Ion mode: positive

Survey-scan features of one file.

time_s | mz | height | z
692 | 261.895 | 2.7e3 | -
692 | 241.995 | 2.4e3 | -
692 | 302.926 | 2.2e3 | -
693 | 271.916 | 9.2e3 | -
693 | 278.935 | 3.4e3 | -
694 | 194.156 | 4.3e3 | -
694 | 195.961 | 5.2e3 | -
695 | 236.939 | 3.4e3 | -
695 | 216.089 | 2.9e3 | -
695 | 344.874 | 2.1e3 | -
696 | 219.896 | 3.1e3 | -
697 | 220.169 | 3.1e3 | -
697 | 307.910 | 3.1e3 | -
697 | 276.899 | 2.3e3 | -
697 | 236.939 | 3.5e3 | -
700 | 247.891 | 2.2e3 | -
700 | 241.995 | 2.2e3 | -
701 | 220.166 | 3.2e3 | -
702 | 155.975 | 2.9e3 | -
702 | 307.909 | 2.6e3 | -
702 | 195.961 | 5.1e3 | -
702 | 263.928 | 2.4e3 | -
703 | 155.980 | 2.5e3 | -
703 | 236.939 | 3.4e3 | -
704 | 217.997 | 2.2e3 | -
705 | 261.898 | 2.1e3 | -
705 | 254.997 | 4.3e3 | -
705 | 307.903 | 2.4e3 | -
705 | 271.916 | 6.9e3 | -
705 | 217.994 | 2.2e3 | -
706 | 274.965 | 4.1e3 | -
706 | 216.083 | 2.8e3 | -
707 | 219.008 | 3.9e3 | -
707 | 241.999 | 2.3e3 | -
708 | 282.907 | 2.2e3 | -
709 | 272.933 | 3.5e3 | -
709 | 307.910 | 2.3e3 | -
709 | 239.966 | 3.1e3 | -
709 | 257.975 | 1.0e4 | -
710 | 216.089 | 2.7e3 | -
710 | 236.939 | 3.1e3 | -
710 | 217.997 | 2.3e3 | -
711 | 307.904 | 2.5e3 | -
712 | 239.969 | 2.8e3 | -
712 | 275.984 | 2.6e3 | -
712 | 247.891 | 2.2e3 | -
712 | 231.907 | 3.4e3 | -
713 | 257.979 | 1.1e4 | -
713 | 275.987 | 2.4e3 | -
714 | 282.907 | 2.1e3 | -
714 | 258.979 | 2.1e3 | -
715 | 216.086 | 2.8e3 | -
717 | 275.990 | 2.1e3 | -
717 | 239.966 | 2.9e3 | -
